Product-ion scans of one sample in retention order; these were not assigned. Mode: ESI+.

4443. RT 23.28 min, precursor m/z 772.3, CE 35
{351.1/6 369.0/33 531.0/100 610.3/3 753.3/3 754.2/3}

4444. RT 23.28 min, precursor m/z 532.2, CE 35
{175.1/11 176.1/4 207.1/91 208.1/57 351.1/11 352.2/31 369.1/44 370.1/100}

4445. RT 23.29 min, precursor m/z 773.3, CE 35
{240.2/5 352.1/3 370.3/5 454.3/9 511.4/7 513.4/6 532.0/100 576.6/3 610.8/8 709.7/7}

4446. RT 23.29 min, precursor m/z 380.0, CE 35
{311.9/100}

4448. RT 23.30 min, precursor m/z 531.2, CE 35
{175.1/16 207.1/100 291.1/3 351.1/35 369.0/99}

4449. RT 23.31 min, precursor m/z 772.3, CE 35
{351.1/11 369.1/37 530.9/100 610.4/6 651.5/4 754.1/11}

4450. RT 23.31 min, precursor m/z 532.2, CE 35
{175.1/7 176.1/5 207.1/91 208.1/70 292.2/4 351.0/17 352.2/41 369.1/51 370.0/100}

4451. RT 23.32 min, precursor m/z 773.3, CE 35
{292.3/19 369.1/18 491.4/22 531.6/32 532.3/39 611.1/59 700.9/36 723.3/100 740.8/26 755.2/78}

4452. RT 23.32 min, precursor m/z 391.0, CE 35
{130.2/100 149.1/15 162.0/36 245.1/14 278.4/5 310.8/71 373.0/6 374.2/24}

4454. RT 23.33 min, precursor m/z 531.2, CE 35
{175.1/13 207.1/93 291.2/4 351.0/35 369.1/100}

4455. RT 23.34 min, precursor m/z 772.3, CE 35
{311.5/3 351.0/8 369.1/32 530.4/8 531.1/100 754.0/3}

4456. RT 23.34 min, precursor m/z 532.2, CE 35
{175.0/9 176.1/6 207.1/100 208.1/57 351.1/14 352.1/31 369.1/56 370.2/99}

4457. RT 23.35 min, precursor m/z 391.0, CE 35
{130.1/100 149.1/18 162.1/41 167.1/3 245.2/10 278.9/7 310.3/14 310.9/57 374.1/36}

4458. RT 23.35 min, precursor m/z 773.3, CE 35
{369.1/24 370.2/21 530.7/60 532.1/100 665.5/19 675.6/17 689.1/18 709.4/15 754.8/30 755.6/35}

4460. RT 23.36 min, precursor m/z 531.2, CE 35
{175.2/15 207.1/100 351.1/31 369.0/92}

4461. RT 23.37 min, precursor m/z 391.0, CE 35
{130.1/100 149.1/36 162.1/41 167.1/6 245.1/22 278.7/6 310.2/11 310.8/55 332.0/4 374.3/43}

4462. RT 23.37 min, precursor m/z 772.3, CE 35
{351.2/10 368.9/16 399.3/5 531.0/100 559.4/4 599.0/4 609.3/7 628.9/11 708.9/4 754.1/24}

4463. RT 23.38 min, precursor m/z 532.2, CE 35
{175.2/7 176.0/4 207.1/76 208.1/60 292.2/3 351.3/13 352.1/27 369.0/40 370.0/100}

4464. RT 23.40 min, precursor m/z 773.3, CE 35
{531.1/86 532.0/100 611.4/56 644.2/40 712.5/61 734.7/34 737.1/27 747.2/71 756.2/23 764.0/30}

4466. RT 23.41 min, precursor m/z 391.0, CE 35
{130.2/100 149.0/7 162.2/43 166.9/3 310.2/16 311.0/71 374.2/13}

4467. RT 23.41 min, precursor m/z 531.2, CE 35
{175.1/13 207.1/97 225.0/3 351.0/35 369.0/100}

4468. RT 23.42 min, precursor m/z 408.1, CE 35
{157.6/43 253.2/60 267.1/35 275.3/36 295.3/100 333.3/33 349.2/52 380.0/46 390.1/66 393.6/44}

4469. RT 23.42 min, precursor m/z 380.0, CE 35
{311.9/100}

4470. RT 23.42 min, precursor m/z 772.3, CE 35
{261.0/13 369.0/49 442.3/14 471.1/21 530.0/17 530.9/100 587.2/15 609.5/17 617.7/13 754.2/16}

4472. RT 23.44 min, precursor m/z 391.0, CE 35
{130.2/100 149.1/30 162.1/45 167.1/7 245.3/9 278.9/6 310.8/80 345.1/3 374.3/20}

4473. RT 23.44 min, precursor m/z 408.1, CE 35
{137.1/56 229.9/52 282.2/100 295.2/40 344.2/76 359.0/44 367.0/42 380.2/44 389.8/89 390.4/95}

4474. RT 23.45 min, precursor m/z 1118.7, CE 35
{664.1/23 666.0/100 826.2/56 920.2/33 1100.5/42}

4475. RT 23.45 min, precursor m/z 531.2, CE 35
{175.1/16 207.0/100 351.0/29 369.0/92 513.1/4}

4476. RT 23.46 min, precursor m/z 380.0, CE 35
{311.9/100}

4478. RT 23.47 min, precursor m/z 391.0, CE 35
{130.2/100 149.2/41 162.1/26 245.1/7 279.0/8 309.4/4 310.4/18 311.0/55 373.1/7 374.1/11}

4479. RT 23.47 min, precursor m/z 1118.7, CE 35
{596.5/27 666.2/22 776.1/55 827.3/100 893.2/90 912.4/43 913.4/50 927.8/48 956.3/21 989.6/45}

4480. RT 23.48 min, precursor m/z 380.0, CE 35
{311.9/100}

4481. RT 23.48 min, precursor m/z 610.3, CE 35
{195.1/15 365.2/11 368.2/12 397.2/100 398.2/29 436.1/17 448.2/97 449.2/27 577.2/22 578.3/10}

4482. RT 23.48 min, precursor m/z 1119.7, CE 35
{438.8/32 575.0/58 777.6/54 903.1/25 910.7/34 956.3/22 957.6/61 961.5/57 1031.7/100 1070.3/38}

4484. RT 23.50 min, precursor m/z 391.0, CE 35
{130.2/100 149.1/29 162.1/43 167.1/9 245.2/4 278.8/4 310.8/73 372.1/3 373.1/4 374.3/4}

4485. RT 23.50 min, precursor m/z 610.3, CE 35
{195.2/16 365.2/11 368.1/13 397.2/100 398.2/37 436.1/14 448.2/95 449.2/37 577.3/23 578.3/14}

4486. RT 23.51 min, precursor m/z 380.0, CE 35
{311.9/100}

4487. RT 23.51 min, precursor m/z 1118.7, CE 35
{542.3/15 648.3/41 671.6/26 787.1/22 938.3/21 955.5/37 956.2/37 1021.8/32 1100.1/45 1100.9/100}

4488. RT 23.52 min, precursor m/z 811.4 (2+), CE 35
{666.1/11 679.8/18 680.4/31 722.5/9 736.6/100 737.5/18 787.8/9 788.5/14 1164.5/13 1165.6/13}

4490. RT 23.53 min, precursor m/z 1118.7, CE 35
{603.9/17 613.8/11 619.5/19 794.7/3 859.2/22 937.8/23 956.1/100 1031.9/17 1100.4/20 1118.6/10}

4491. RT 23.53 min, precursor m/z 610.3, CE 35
{195.1/15 365.3/12 368.2/11 397.3/100 398.2/29 436.1/14 448.2/97 449.2/29 577.3/23 578.4/10}

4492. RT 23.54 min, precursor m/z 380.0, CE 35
{311.9/100}

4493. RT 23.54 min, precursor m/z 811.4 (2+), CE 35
{666.1/13 680.0/46 722.7/14 736.6/100 737.4/16 787.8/10 788.5/12 1065.5/8 1164.5/16 1165.5/11}

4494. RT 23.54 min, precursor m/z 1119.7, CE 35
{707.4/74 781.6/65 882.3/32 893.3/100 964.4/89 968.5/31 990.3/43 1000.3/36 1101.3/100 1102.0/35}

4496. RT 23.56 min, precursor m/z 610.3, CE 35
{195.1/13 365.2/11 368.2/11 397.2/96 398.3/23 436.1/14 448.2/100 449.2/22 577.3/20 578.4/8}

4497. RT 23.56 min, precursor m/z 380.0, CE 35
{311.9/100}

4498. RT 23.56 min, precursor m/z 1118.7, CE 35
{466.5/25 578.4/11 781.2/21 956.6/100 1008.1/42 1100.3/30}

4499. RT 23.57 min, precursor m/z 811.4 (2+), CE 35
{666.0/10 680.1/46 681.0/10 722.7/15 736.6/100 737.4/23 788.1/19 793.6/9 1164.5/17 1165.6/10}

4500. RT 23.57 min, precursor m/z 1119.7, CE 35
{735.3/28 871.7/28 956.5/100 985.3/28 988.3/48 1039.3/34 1053.6/48 1083.0/21 1091.5/40 1103.3/23}

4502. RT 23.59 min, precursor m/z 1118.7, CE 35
{315.4/61 487.2/40 523.3/28 610.9/39 880.2/100 917.5/25 944.1/19 956.3/66 1068.3/29 1100.6/26}

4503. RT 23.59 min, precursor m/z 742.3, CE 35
{339.1/44 450.4/22 501.0/38 531.1/21 562.3/15 578.3/26 579.3/100 613.3/24 679.7/16 693.3/40}

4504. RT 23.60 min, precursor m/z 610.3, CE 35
{195.1/14 365.2/13 368.2/11 397.3/100 398.3/32 436.2/14 448.2/99 449.2/31 577.3/24 578.4/11}

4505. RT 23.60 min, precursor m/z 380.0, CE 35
{311.9/100}

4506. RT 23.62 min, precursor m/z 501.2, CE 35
{145.2/5 177.2/100 321.0/31 339.1/100}

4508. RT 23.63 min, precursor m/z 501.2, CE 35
{145.1/6 177.2/100 321.2/29 339.0/97}

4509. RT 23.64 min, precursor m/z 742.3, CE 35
{449.3/16 501.0/100 561.6/19 578.6/21 579.4/41 580.4/23 612.4/27 680.2/17 693.5/43 727.8/25}

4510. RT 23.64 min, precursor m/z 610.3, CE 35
{195.1/15 365.3/11 368.2/11 397.2/94 398.2/26 436.2/13 448.3/100 449.2/24 577.3/20 578.3/9}

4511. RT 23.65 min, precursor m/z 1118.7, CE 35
{334.1/100 560.3/88 602.1/36 746.8/66 793.9/59 805.8/36 900.6/56 938.2/40 956.6/99 1100.5/79}

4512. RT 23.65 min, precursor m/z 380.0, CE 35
{311.9/100}

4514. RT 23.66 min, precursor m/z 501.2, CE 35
{145.1/6 177.1/100 321.1/30 339.0/93}

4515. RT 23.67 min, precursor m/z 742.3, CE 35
{321.1/24 339.1/43 450.3/20 500.9/100 578.6/48 579.4/56 580.4/19 612.4/26 646.5/54 724.4/30}

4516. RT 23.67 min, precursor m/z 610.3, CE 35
{195.2/13 365.1/11 368.2/10 397.2/96 398.3/28 436.1/15 448.2/100 449.2/26 577.3/22 578.3/11}

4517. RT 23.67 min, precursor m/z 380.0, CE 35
{311.9/100}

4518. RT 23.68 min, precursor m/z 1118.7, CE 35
{626.4/70 633.1/81 763.5/25 777.3/26 788.0/51 914.1/63 937.5/58 956.2/100 1034.4/43 1100.6/84}

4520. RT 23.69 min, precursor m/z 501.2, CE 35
{145.1/5 177.1/100 321.1/31 339.0/96}

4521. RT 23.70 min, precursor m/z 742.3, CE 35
{302.3/32 339.0/24 449.3/52 501.0/79 579.5/100 580.4/27 610.9/24 612.3/43 683.9/56 724.1/32}

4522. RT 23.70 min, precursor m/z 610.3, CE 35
{195.2/14 365.2/13 368.2/8 397.2/97 398.3/27 436.1/15 448.2/100 449.3/25 577.3/23 578.3/10}

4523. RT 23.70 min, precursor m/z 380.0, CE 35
{312.0/100}

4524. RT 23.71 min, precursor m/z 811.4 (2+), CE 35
{666.0/11 679.8/26 680.5/34 722.6/12 728.1/7 736.6/100 737.5/21 788.5/17 1164.5/14 1165.5/10}

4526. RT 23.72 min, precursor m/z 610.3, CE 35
{195.1/15 365.3/11 368.2/12 397.3/100 398.3/27 436.2/11 448.2/99 449.3/26 577.3/22 578.3/10}

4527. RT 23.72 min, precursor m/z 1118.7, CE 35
{539.6/16 674.3/20 792.5/44 871.2/22 898.1/37 910.2/18 956.4/19 1051.6/16 1066.6/14 1100.3/100}

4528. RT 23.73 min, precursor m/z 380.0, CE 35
{311.9/100}

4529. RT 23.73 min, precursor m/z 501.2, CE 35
{145.2/6 177.1/100 321.1/30 339.1/97}

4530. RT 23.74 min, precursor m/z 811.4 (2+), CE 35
{666.1/16 680.1/49 681.1/9 722.7/13 736.6/100 737.5/21 788.2/21 793.6/9 1164.5/15 1165.5/14}

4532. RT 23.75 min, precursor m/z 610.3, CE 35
{195.1/14 365.2/11 368.2/12 397.3/100 398.3/25 436.1/13 448.2/96 449.2/31 577.2/26 578.3/11}

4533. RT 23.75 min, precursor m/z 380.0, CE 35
{311.9/100}

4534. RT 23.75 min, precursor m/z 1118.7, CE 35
{705.7/10 758.5/15 794.4/19 831.1/16 956.6/16 970.8/16 989.2/15 1028.5/10 1081.2/100 1099.9/28}

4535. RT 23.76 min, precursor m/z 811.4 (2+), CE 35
{666.0/9 680.1/47 681.0/14 723.2/9 736.7/100 737.4/19 788.5/18 1066.5/7 1164.6/12 1165.6/14}

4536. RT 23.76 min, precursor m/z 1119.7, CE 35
{457.3/38 666.4/38 735.8/47 777.5/54 784.6/70 892.7/66 957.5/52 980.6/100 1012.1/81 1087.0/50}

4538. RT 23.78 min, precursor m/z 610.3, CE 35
{195.1/15 236.1/9 365.2/11 368.2/10 397.3/100 398.3/26 436.1/14 448.2/91 449.2/27 577.3/26}

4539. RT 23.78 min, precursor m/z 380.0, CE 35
{311.9/100}

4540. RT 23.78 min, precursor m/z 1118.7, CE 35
{561.5/32 662.0/33 776.3/99 790.1/35 793.0/45 805.5/78 816.1/35 842.4/77 956.3/96 1095.1/100}

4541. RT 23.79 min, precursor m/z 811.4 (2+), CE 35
{666.1/18 680.1/79 681.0/16 722.7/21 736.3/73 737.0/100 788.2/30 1065.5/12 1164.6/19 1165.6/18}

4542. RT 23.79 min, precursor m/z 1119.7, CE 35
{499.1/40 504.5/68 665.3/31 795.3/100 895.3/66 948.7/51 956.6/57 957.3/91 990.3/45 1020.2/54}

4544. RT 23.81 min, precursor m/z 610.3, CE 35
{195.1/15 365.2/13 368.2/12 397.3/94 398.3/41 436.2/18 448.2/100 449.2/37 577.3/25 578.4/18}

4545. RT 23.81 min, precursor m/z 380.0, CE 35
{311.9/100}

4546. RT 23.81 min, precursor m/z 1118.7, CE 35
{667.1/55 668.6/26 748.6/40 789.6/45 794.3/100 846.9/49 931.9/35 956.3/71 978.7/29 1068.4/54}

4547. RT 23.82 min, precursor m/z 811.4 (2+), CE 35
{666.1/20 680.1/74 722.7/20 736.4/100 737.0/82 788.1/28 801.7/11 1164.6/23 1165.6/15 1221.5/11}

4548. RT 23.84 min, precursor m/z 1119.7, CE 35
{625.1/41 721.5/40 785.3/97 870.7/87 957.3/50 966.0/78 1039.2/39 1054.9/32 1083.0/36 1093.2/100}

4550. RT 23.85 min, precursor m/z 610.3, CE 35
{195.2/13 365.2/12 368.2/11 397.3/100 398.2/26 436.1/14 448.3/96 449.3/23 577.3/21 578.4/9}

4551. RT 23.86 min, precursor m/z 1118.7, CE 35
{371.9/79 611.4/68 637.2/85 723.2/73 794.5/74 892.2/100 938.3/100 971.3/66 1027.6/76 1035.6/76}

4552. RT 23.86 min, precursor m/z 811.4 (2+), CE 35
{666.0/14 680.1/48 680.9/11 722.7/12 736.6/100 737.4/19 787.8/8 788.5/15 1164.5/15 1165.6/11}

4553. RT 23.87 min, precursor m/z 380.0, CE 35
{312.0/100}

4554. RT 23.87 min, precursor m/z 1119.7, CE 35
{428.2/67 712.4/25 726.6/20 819.5/65 850.6/20 895.2/69 910.7/15 939.4/100 1014.2/21 1026.2/21}

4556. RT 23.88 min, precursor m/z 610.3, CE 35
{195.1/15 236.2/8 365.2/13 368.2/10 397.2/98 398.3/24 436.1/14 448.2/100 449.2/23 577.3/23}

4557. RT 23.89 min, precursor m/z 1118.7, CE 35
{436.5/25 470.3/100 553.3/36 584.3/92 627.4/36 954.3/35 1056.1/26 1077.4/32 1089.1/94 1100.8/64}

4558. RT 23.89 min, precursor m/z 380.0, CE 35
{312.0/100}

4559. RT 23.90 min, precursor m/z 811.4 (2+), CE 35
{666.5/7 679.8/21 680.5/28 722.7/11 736.6/100 737.4/17 788.1/17 793.1/8 1164.5/18 1165.6/11}

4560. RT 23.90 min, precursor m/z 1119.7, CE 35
{643.6/19 649.2/12 713.0/49 891.8/35 893.0/9 939.1/13 957.2/87 1029.2/11 1055.1/16 1101.2/100}

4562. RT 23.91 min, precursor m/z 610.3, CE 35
{195.1/14 365.2/11 368.2/11 397.3/100 398.3/25 436.2/13 448.2/89 449.2/27 577.3/19 578.3/11}

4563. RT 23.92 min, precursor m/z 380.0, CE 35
{311.9/100}

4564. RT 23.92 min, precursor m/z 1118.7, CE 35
{660.6/56 776.1/26 904.3/76 937.3/85 938.4/58 956.4/35 1025.5/59 1072.5/93 1087.9/49 1100.0/100}

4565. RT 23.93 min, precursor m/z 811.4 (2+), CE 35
{666.2/12 679.8/27 680.6/32 722.6/15 736.6/100 737.5/19 788.1/18 793.2/8 1164.5/16 1165.6/12}

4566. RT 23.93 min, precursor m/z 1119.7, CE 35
{741.3/15 748.6/35 781.0/57 792.1/31 833.5/29 923.4/61 939.3/34 944.7/45 1057.7/20 1101.4/100}

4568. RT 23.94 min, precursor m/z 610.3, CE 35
{195.1/14 365.3/11 368.2/10 397.3/98 398.3/31 436.1/15 448.2/100 449.2/29 577.3/22 578.3/12}

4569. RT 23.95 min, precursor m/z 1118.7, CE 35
{453.3/39 615.3/34 626.2/23 645.7/40 850.9/26 938.3/39 972.9/21 1095.6/100 1100.2/42 1100.9/22}

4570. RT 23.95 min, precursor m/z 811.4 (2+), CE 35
{666.2/12 680.1/50 681.0/10 722.6/11 736.6/100 737.4/22 787.8/10 788.5/14 1164.5/14 1165.6/13}

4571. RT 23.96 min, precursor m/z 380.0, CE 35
{312.0/100}

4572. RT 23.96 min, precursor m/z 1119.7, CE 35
{680.1/34 795.2/44 842.6/100 879.7/75 914.4/28 957.6/34 999.0/87 1036.7/48 1075.8/44 1104.5/75}

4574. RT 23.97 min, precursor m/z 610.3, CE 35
{195.1/14 365.3/12 368.2/11 397.2/100 398.2/26 436.2/14 448.3/96 449.3/26 577.3/24 578.3/10}

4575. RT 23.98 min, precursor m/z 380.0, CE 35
{311.9/100}

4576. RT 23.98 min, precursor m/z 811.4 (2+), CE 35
{666.4/13 680.2/51 681.0/15 723.0/16 736.7/100 737.4/27 788.4/21 793.6/8 1164.5/9 1165.6/19}

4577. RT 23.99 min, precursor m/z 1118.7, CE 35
{373.3/87 610.8/99 676.6/70 799.2/39 910.5/36 938.1/39 938.9/100 956.2/69 1068.1/40 1100.3/47}

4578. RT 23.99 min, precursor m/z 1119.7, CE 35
{551.5/29 647.4/31 742.5/42 759.4/30 893.6/24 972.2/31 1055.1/53 1062.1/41 1075.7/97 1101.2/100}

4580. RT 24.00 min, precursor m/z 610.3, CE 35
{195.1/13 365.3/12 368.2/12 397.3/100 398.3/30 436.2/14 448.2/94 449.2/28 577.3/21 578.3/11}

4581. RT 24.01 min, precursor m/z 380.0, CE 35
{311.9/100}

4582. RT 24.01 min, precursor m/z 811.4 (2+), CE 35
{666.1/14 679.8/23 680.6/31 722.7/15 736.7/100 737.5/15 788.1/16 1164.5/15 1165.6/12 1221.6/7}

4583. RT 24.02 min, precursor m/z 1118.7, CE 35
{392.9/42 494.6/25 776.1/43 894.7/43 906.3/33 938.2/60 956.3/44 1010.7/100 1100.5/46 1101.7/23}

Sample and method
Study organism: Brassica oleracea var. capitata
Mass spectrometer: LTQ-FT (Thermo Fisher Scientific)
This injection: cultivar: YR Seisyun; tissue: leaf; organism: Brassica oleracea var. capitata; treatment: 0t compost
Title: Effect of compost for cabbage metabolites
